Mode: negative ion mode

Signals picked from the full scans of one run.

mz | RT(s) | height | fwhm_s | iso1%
237.857 | 520 | 1.4e1 | 12 | -
317.748 | 520 | 1.2e1 | 15 | -
430.797 | 520 | 1.1e1 | 10 | -
102.929 | 521 | 2.0e1 | 17 | -
457.774 | 521 | 1.5e1 | 9 | -
241.851 | 521 | 1.1e1 | 9 | -
144.893 | 522 | 3.0e1 | 6 | -
418.778 | 522 | 2.0e1 | 6 | -
310.771 | 523 | 3.7e1 | 11 | -
190.883 | 523 | 2.9e1 | 60 | -
270.858 | 523 | 2.5e1 | 5 | -
638.587 | 523 | 1.7e1 | 11 | -
450.730 | 523 | 1.6e1 | 10 | -
101.962 | 523 | 1.2e1 | 8 | -
220.824 | 524 | 3.0e1 | 18 | -
140.893 | 524 | 2.3e1 | 5 | -
259.814 | 524 | 2.1e1 | 4 | -
298.780 | 524 | 1.8e1 | 10 | -
616.616 | 524 | 1.3e1 | 4 | -
102.932 | 525 | 2.3e1 | 11 | -
246.934 | 525 | 1.4e1 | 11 | -
303.777 | 526 | 3.6e1 | 19 | -
480.697 | 526 | 1.6e1 | 7 | -
158.934 | 526 | 1.1e1 | 6 | -
301.777 | 527 | 2.9e1 | 29 | -
429.784 | 527 | 2.7e1 | 38 | -
187.882 | 527 | 2.0e1 | 16 | -
451.690 | 528 | 1.5e1 | 11 | -
256.825 | 529 | 1.9e1 | 12 | -
146.929 | 529 | 1.7e1 | 7 | -
186.880 | 530 | 1.7e1 | 5 | -
270.859 | 532 | 3.4e1 | 6 | -
258.816 | 532 | 2.1e1 | 17 | -
236.858 | 532 | 1.4e1 | 9 | -
245.853 | 532 | 1.2e1 | 12 | -
336.788 | 532 | 9.1e0 | 15 | -
244.853 | 533 | 2.6e1 | 8 | -
362.715 | 533 | 2.3e1 | 14 | -
208.863 | 533 | 9.1e0 | 11 | -
303.772 | 534 | 2.8e1 | 10 | -
401.797 | 534 | 2.5e1 | 13 | -
300.785 | 535 | 3.8e1 | 17 | -
240.855 | 535 | 3.7e1 | 20 | -
166.884 | 535 | 2.0e1 | 23 | -
527.685 | 535 | 1.7e1 | 8 | -
360.716 | 535 | 1.6e1 | 9 | -
453.696 | 535 | 1.5e1 | 8 | -
476.706 | 535 | 8.3e0 | 11 | -
439.660 | 535 | 8.1e0 | 8 | -
306.769 | 536 | 3.8e1 | 8 | -
531.704 | 536 | 2.6e1 | 7 | -
616.641 | 536 | 1.3e1 | 11 | -
144.890 | 537 | 3.6e1 | 14 | -
123.965 | 537 | 1.9e1 | 6 | -
176.888 | 537 | 1.3e1 | 13 | -
525.683 | 537 | 1.3e1 | 10 | -
335.790 | 537 | 8.1e0 | 9 | -
102.929 | 538 | 1.9e1 | 5 | -
532.692 | 538 | 1.6e1 | 17 | -
440.661 | 538 | 1.2e1 | 9 | -
104.926 | 538 | 1.0e1 | 7 | -
202.887 | 539 | 3.7e1 | 43 | -
188.880 | 539 | 1.9e1 | 33 | -
140.895 | 540 | 2.8e1 | 20 | -
189.880 | 540 | 1.2e1 | 8 | -
331.784 | 540 | 9.1e0 | 6 | -
146.891 | 541 | 4.0e1 | 11 | -
246.845 | 541 | 2.6e1 | 11 | -
184.883 | 541 | 2.3e1 | 10 | -
298.779 | 542 | 1.7e1 | 5 | -
776.865 | 542 | 1.5e1 | 8 | -
638.007 | 542 | 1.4e1 | 9 | -
628.960 | 543 | 1.7e1 | 6 | -
187.884 | 543 | 1.5e1 | 9 | -
175.879 | 543 | 1.1e1 | 9 | -
542.713 | 543 | 1.1e1 | 9 | -
429.792 | 544 | 2.8e1 | 10 | -
784.915 | 544 | 2.3e1 | 10 | -
100.930 | 544 | 2.0e1 | 43 | -
214.826 | 544 | 1.8e1 | 15 | -
774.889 | 544 | 1.6e1 | 8 | -
316.861 | 544 | 1.4e1 | 9 | -
236.864 | 544 | 1.3e1 | 8 | -
296.786 | 545 | 2.4e1 | 26 | -
101.965 | 545 | 1.8e1 | 24 | -
674.931 | 545 | 1.7e1 | 7 | -
630.954 | 545 | 1.3e1 | 6 | -
307.777 | 546 | 2.8e1 | 6 | -
174.857 | 546 | 2.5e1 | 44 | -
136.890 | 546 | 1.4e1 | 9 | -
201.887 | 546 | 1.0e1 | 9 | -
635.984 | 547 | 1.7e1 | 8 | -
204.884 | 547 | 1.7e1 | 9 | -
246.926 | 547 | 1.5e1 | 13 | -
633.982 | 547 | 1.0e1 | 6 | -
148.896 | 548 | 2.4e1 | 41 | -
301.779 | 548 | 2.1e1 | 10 | -
218.822 | 548 | 2.0e1 | 36 | -
314.762 | 548 | 1.9e1 | 6 | -
316.751 | 548 | 1.9e1 | 7 | -
137.002 | 548 | 1.8e1 | 20 | -
299.781 | 548 | 1.6e1 | 12 | -
250.931 | 549 | 1.9e1 | 11 | -
492.714 | 549 | 1.8e1 | 6 | -
319.750 | 549 | 1.4e1 | 14 | -
529.048 | 549 | 1.2e1 | 6 | -
238.865 | 550 | 3.0e1 | 10 | -
100.930 | 550 | 2.5e1 | 8 | -
340.844 | 550 | 2.3e1 | 10 | -
236.098 | 550 | 2.2e1 | 9 | -
182.933 | 550 | 8.8e0 | 6 | -
174.890 | 551 | 2.4e1 | 14 | -
531.058 | 551 | 2.1e1 | 4 | -
293.168 | 551 | 1.8e1 | 14 | -
757.544 | 551 | 1.0e1 | 9 | -
310.772 | 552 | 2.6e1 | 28 | -
217.820 | 552 | 2.1e1 | 17 | -
574.688 | 552 | 1.1e1 | 11 | -
356.718 | 552 | 9.7e0 | 11 | -
531.706 | 553 | 2.2e1 | 6 | -
297.791 | 553 | 1.2e1 | 7 | -
160.930 | 553 | 1.0e1 | 8 | -
123.967 | 553 | 8.1e0 | 9 | -
238.858 | 554 | 2.3e1 | 8 | -
186.880 | 554 | 1.3e1 | 12 | -
305.779 | 555 | 3.6e1 | 11 | -
256.820 | 555 | 2.9e1 | 11 | -
243.850 | 555 | 1.8e1 | 10 | -
316.745 | 555 | 1.7e1 | 8 | -
562.672 | 555 | 1.4e1 | 6 | -
345.855 | 555 | 9.1e0 | 11 | -
321.729 | 555 | 7.1e0 | 9 | -
342.843 | 556 | 2.3e1 | 8 | -
187.882 | 556 | 2.1e1 | 7 | -
316.859 | 556 | 2.0e1 | 5 | -
648.606 | 556 | 1.2e1 | 10 | -
270.856 | 557 | 3.7e1 | 32 | 27
240.857 | 557 | 3.7e1 | 31 | -
300.779 | 557 | 3.0e1 | 9 | -
301.777 | 557 | 2.8e1 | 8 | -
174.861 | 557 | 1.9e1 | 7 | -
344.851 | 558 | 3.3e1 | 18 | -
140.895 | 558 | 3.0e1 | 47 | -
142.891 | 558 | 2.2e1 | 8 | -
359.711 | 558 | 1.1e1 | 6 | -
546.604 | 558 | 8.1e0 | 9 | -
418.787 | 559 | 2.4e1 | 6 | -
362.714 | 559 | 2.1e1 | 4 | -
261.818 | 560 | 2.3e1 | 17 | -
102.963 | 560 | 1.7e1 | 29 | -
236.866 | 560 | 1.5e1 | 6 | -
176.854 | 560 | 1.5e1 | 7 | -
476.704 | 560 | 9.8e0 | 8 | -
137.006 | 561 | 2.1e1 | 11 | -
301.783 | 562 | 2.9e1 | 12 | -
529.699 | 562 | 1.8e1 | 8 | -
672.582 | 562 | 1.1e1 | 9 | -
158.939 | 562 | 6.8e0 | 7 | -
308.779 | 563 | 3.8e1 | 11 | -
320.745 | 563 | 2.3e1 | 7 | -
526.678 | 563 | 1.5e1 | 7 | -
431.784 | 563 | 7.7e0 | 10 | -
144.892 | 564 | 4.1e1 | 48 | -
412.734 | 564 | 1.6e1 | 11 | -
445.692 | 564 | 1.0e1 | 10 | -
484.710 | 565 | 1.6e1 | 11 | -
248.937 | 565 | 1.1e1 | 10 | -
252.847 | 565 | 1.0e1 | 6 | -
455.734 | 565 | 9.1e0 | 8 | -
102.930 | 566 | 2.5e1 | 26 | -
187.880 | 566 | 1.7e1 | 10 | -
204.880 | 566 | 1.4e1 | 5 | -
219.822 | 566 | 1.2e1 | 8 | -
264.814 | 567 | 1.8e1 | 8 | -
237.864 | 567 | 1.4e1 | 6 | -
562.627 | 567 | 1.1e1 | 10 | -
437.670 | 567 | 8.1e0 | 9 | -
190.883 | 568 | 2.9e1 | 26 | -
246.932 | 568 | 1.3e1 | 19 | -
324.747 | 568 | 1.3e1 | 5 | -
142.893 | 569 | 2.3e1 | 18 | -
487.681 | 569 | 1.3e1 | 8 | -
404.708 | 569 | 1.3e1 | 9 | -
292.797 | 569 | 8.1e0 | 10 | -
270.858 | 570 | 2.8e1 | 12 | -
129.931 | 570 | 7.1e0 | 12 | -
303.776 | 571 | 3.2e1 | 8 | -
340.853 | 571 | 3.0e1 | 7 | -
143.895 | 571 | 2.6e1 | 15 | -
301.777 | 571 | 2.6e1 | 10 | -
298.790 | 571 | 2.1e1 | 7 | -
320.741 | 571 | 1.9e1 | 10 | -
317.748 | 571 | 1.7e1 | 7 | -
201.887 | 571 | 1.4e1 | 8 | -
319.745 | 571 | 1.4e1 | 11 | -
443.670 | 571 | 8.1e0 | 13 | -
260.807 | 572 | 2.0e1 | 10 | -
494.725 | 572 | 1.9e1 | 16 | -
318.761 | 572 | 1.8e1 | 5 | -
163.886 | 572 | 1.7e1 | 35 | -
531.695 | 572 | 1.5e1 | 9 | -
101.933 | 572 | 7.1e0 | 6 | -
507.611 | 572 | 6.1e0 | 9 | -
146.925 | 573 | 2.0e1 | 9 | -
216.816 | 573 | 1.5e1 | 9 | -
444.717 | 573 | 1.2e1 | 9 | -
262.811 | 574 | 2.5e1 | 5 | -
430.781 | 574 | 2.1e1 | 8 | -
182.929 | 574 | 1.1e1 | 12 | -
402.785 | 574 | 1.0e1 | 11 | -
305.774 | 575 | 3.9e1 | 22 | -
136.887 | 575 | 1.3e1 | 11 | -
118.926 | 575 | 8.7e0 | 8 | -
340.850 | 576 | 2.5e1 | 17 | -
184.883 | 576 | 1.3e1 | 14 | -
206.874 | 576 | 9.1e0 | 11 | -
102.931 | 577 | 2.8e1 | 39 | -
309.778 | 577 | 2.1e1 | 10 | -
358.730 | 577 | 1.3e1 | 8 | -
612.591 | 577 | 8.1e0 | 8 | -
300.782 | 578 | 3.2e1 | 6 | -
342.847 | 579 | 3.0e1 | 13 | -
145.895 | 579 | 2.6e1 | 19 | -
241.855 | 579 | 2.1e1 | 4 | -
488.753 | 580 | 1.9e1 | 7 | -
208.861 | 580 | 7.4e0 | 8 | -
606.628 | 580 | 6.1e0 | 9 | -
307.780 | 582 | 3.1e1 | 10 | -
118.922 | 582 | 9.1e0 | 5 | -
636.677 | 582 | 8.1e0 | 5 | -
220.825 | 583 | 1.8e1 | 9 | -
187.883 | 583 | 1.3e1 | 7 | -
222.817 | 583 | 1.3e1 | 9 | -
653.643 | 583 | 1.0e1 | 6 | -
126.902 | 583 | 8.1e0 | 15 | -
112.984 | 583 | 7.1e0 | 7 | -
469.647 | 583 | 5.1e0 | 8 | -
401.796 | 585 | 1.9e1 | 37 | -
258.812 | 585 | 1.7e1 | 8 | -
144.890 | 586 | 3.9e1 | 54 | -
303.782 | 586 | 2.1e1 | 22 | -
414.742 | 586 | 1.2e1 | 6 | -
429.786 | 587 | 3.1e1 | 10 | -
218.814 | 587 | 1.2e1 | 8 | -
166.887 | 588 | 1.8e1 | 11 | -
250.935 | 588 | 1.3e1 | 24 | -
246.927 | 588 | 1.2e1 | 9 | -
180.933 | 588 | 1.2e1 | 9 | -
137.003 | 589 | 2.8e1 | 37 | -
307.770 | 589 | 2.4e1 | 17 | -
206.869 | 589 | 8.1e0 | 5 | -
307.774 | 590 | 3.1e1 | 8 | -
257.821 | 590 | 1.0e1 | 6 | -
305.860 | 590 | 6.6e0 | 8 | -
165.893 | 590 | 6.3e0 | 10 | -
220.821 | 591 | 2.4e1 | 13 | -
145.891 | 591 | 1.9e1 | 14 | -
523.672 | 591 | 1.1e1 | 6 | -
293.751 | 591 | 9.8e0 | 11 | -
383.782 | 591 | 7.1e0 | 8 | -
236.856 | 592 | 1.9e1 | 8 | -
102.961 | 592 | 1.5e1 | 11 | -
118.922 | 592 | 9.0e0 | 6 | -
270.855 | 593 | 3.2e1 | 38 | -
174.889 | 594 | 2.0e1 | 10 | -
192.884 | 594 | 1.1e1 | 7 | -
136.891 | 594 | 9.1e0 | 7 | -
480.661 | 594 | 6.6e0 | 8 | -
300.781 | 595 | 3.1e1 | 16 | -
243.848 | 595 | 2.3e1 | 9 | -
316.852 | 595 | 1.8e1 | 5 | -
301.781 | 595 | 1.7e1 | 5 | -
160.933 | 595 | 1.1e1 | 7 | -
186.930 | 595 | 8.1e0 | 9 | -
304.780 | 596 | 3.8e1 | 11 | -
146.932 | 596 | 1.6e1 | 7 | -
523.658 | 596 | 9.1e0 | 7 | -
541.724 | 596 | 6.4e0 | 8 | -
304.775 | 597 | 3.2e1 | 9 | -
312.767 | 597 | 1.4e1 | 11 | -
104.927 | 597 | 1.3e1 | 61 | -
549.716 | 597 | 1.3e1 | 8 | -
510.658 | 597 | 7.1e0 | 8 | -
246.846 | 598 | 2.1e1 | 10 | -
358.723 | 598 | 1.1e1 | 11 | -
240.852 | 599 | 3.5e1 | 11 | -
143.894 | 599 | 3.3e1 | 35 | -
245.852 | 599 | 1.5e1 | 9 | -
206.869 | 599 | 1.3e1 | 9 | -
126.902 | 599 | 8.1e0 | 7 | -
699.508 | 599 | 6.6e0 | 11 | -
298.792 | 600 | 2.6e1 | 15 | -
492.724 | 600 | 2.0e1 | 11 | -
244.852 | 600 | 1.8e1 | 7 | -
178.844 | 600 | 8.7e0 | 4 | -
142.889 | 601 | 2.7e1 | 14 | -
177.853 | 601 | 1.3e1 | 12 | -
442.659 | 602 | 1.3e1 | 9 | -
192.918 | 602 | 9.1e0 | 16 | -
429.789 | 603 | 2.8e1 | 13 | -
240.861 | 603 | 2.7e1 | 18 | -
296.794 | 603 | 1.8e1 | 20 | -
533.693 | 603 | 1.2e1 | 9 | -
568.697 | 603 | 9.1e0 | 5 | -
496.714 | 604 | 2.3e1 | 7 | -
140.892 | 604 | 2.0e1 | 7 | -
187.881 | 604 | 1.8e1 | 30 | -
320.739 | 604 | 1.6e1 | 8 | -
214.823 | 604 | 1.5e1 | 6 | -
368.715 | 604 | 8.1e0 | 14 | -
137.007 | 605 | 2.0e1 | 8 | -
402.708 | 605 | 1.1e1 | 8 | -
321.754 | 605 | 1.1e1 | 5 | -
128.924 | 605 | 9.1e0 | 10 | -
677.584 | 605 | 8.1e0 | 10 | -
304.785 | 606 | 3.1e1 | 7 | -
340.852 | 606 | 2.5e1 | 7 | -
190.883 | 606 | 2.5e1 | 13 | -
148.899 | 606 | 2.4e1 | 14 | -
312.777 | 606 | 1.5e1 | 12 | -
250.932 | 606 | 1.0e1 | 8 | -
271.857 | 606 | 9.1e0 | 16 | -
301.777 | 607 | 1.7e1 | 10 | -
588.607 | 607 | 1.1e1 | 8 | -
180.939 | 607 | 9.8e0 | 14 | -
661.604 | 607 | 8.5e0 | 11 | -
303.783 | 608 | 2.4e1 | 9 | -
117.923 | 608 | 2.3e1 | 31 | -
239.865 | 608 | 1.6e1 | 7 | -
307.773 | 609 | 2.5e1 | 15 | -
259.820 | 609 | 1.6e1 | 8 | -
217.821 | 609 | 1.4e1 | 10 | -
636.597 | 609 | 1.1e1 | 7 | -
446.666 | 609 | 9.1e0 | 10 | -
525.685 | 609 | 8.9e0 | 12 | -
777.532 | 610 | 1.0e1 | 9 | -
123.963 | 610 | 9.1e0 | 9 | -
304.776 | 611 | 3.6e1 | 8 | -
174.859 | 611 | 2.9e1 | 9 | -
242.850 | 611 | 2.7e1 | 17 | -
166.886 | 611 | 1.7e1 | 16 | -
278.780 | 611 | 1.1e1 | 8 | -
319.741 | 611 | 1.1e1 | 8 | -
531.697 | 612 | 3.1e1 | 26 | -
145.893 | 612 | 2.4e1 | 31 | -
644.615 | 612 | 1.3e1 | 11 | -
252.855 | 612 | 1.0e1 | 11 | -
202.886 | 613 | 3.9e1 | 50 | -
307.778 | 613 | 2.1e1 | 15 | -
296.788 | 613 | 2.0e1 | 17 | -
316.755 | 613 | 1.6e1 | 7 | -
118.924 | 613 | 1.2e1 | 4 | -
376.688 | 613 | 4.1e0 | 6 | -
340.844 | 614 | 2.1e1 | 6 | -
316.854 | 614 | 1.2e1 | 8 | -
176.883 | 615 | 2.2e1 | 9 | -
222.822 | 615 | 2.0e1 | 11 | -
401.796 | 615 | 1.8e1 | 11 | -
163.884 | 615 | 1.6e1 | 8 | -
112.980 | 615 | 1.0e1 | 28 | -
237.862 | 615 | 9.7e0 | 11 | -
198.890 | 616 | 1.1e1 | 6 | -
229.813 | 616 | 9.8e0 | 7 | -
791.476 | 616 | 8.1e0 | 12 | -
592.582 | 616 | 6.1e0 | 7 | -
208.863 | 617 | 1.5e1 | 6 | -
146.932 | 617 | 1.5e1 | 7 | -
344.843 | 618 | 2.1e1 | 12 | -
148.896 | 618 | 2.0e1 | 33 | -
189.881 | 618 | 1.0e1 | 20 | -
529.693 | 619 | 2.4e1 | 12 | -
303.775 | 619 | 1.7e1 | 6 | -
482.711 | 619 | 1.0e1 | 7 | -
306.776 | 620 | 4.1e1 | 10 | -
418.782 | 620 | 2.5e1 | 7 | -
238.857 | 620 | 1.6e1 | 6 | -
136.889 | 620 | 1.4e1 | 10 | -
192.885 | 620 | 1.3e1 | 7 | -
217.823 | 620 | 1.2e1 | 6 | -
416.786 | 620 | 1.1e1 | 7 | -
593.618 | 620 | 5.1e0 | 7 | -
314.758 | 621 | 1.5e1 | 10 | -
538.691 | 621 | 1.5e1 | 12 | -
250.857 | 621 | 1.1e1 | 6 | -
318.750 | 622 | 2.0e1 | 7 | -
322.745 | 622 | 1.7e1 | 10 | -
188.878 | 622 | 1.6e1 | 6 | -
495.710 | 622 | 7.9e0 | 8 | -
308.770 | 623 | 3.0e1 | 6 | -
101.964 | 623 | 2.3e1 | 96 | -
258.816 | 623 | 2.1e1 | 7 | -
344.850 | 624 | 2.5e1 | 9 | -
316.749 | 624 | 2.0e1 | 13 | -
206.869 | 624 | 1.6e1 | 13 | -
484.686 | 624 | 1.2e1 | 14 | -
348.822 | 624 | 9.1e0 | 7 | -
123.965 | 624 | 8.8e0 | 15 | -
137.003 | 625 | 2.5e1 | 26 | -
592.621 | 625 | 9.1e0 | 9 | -
118.894 | 625 | 8.1e0 | 7 | -
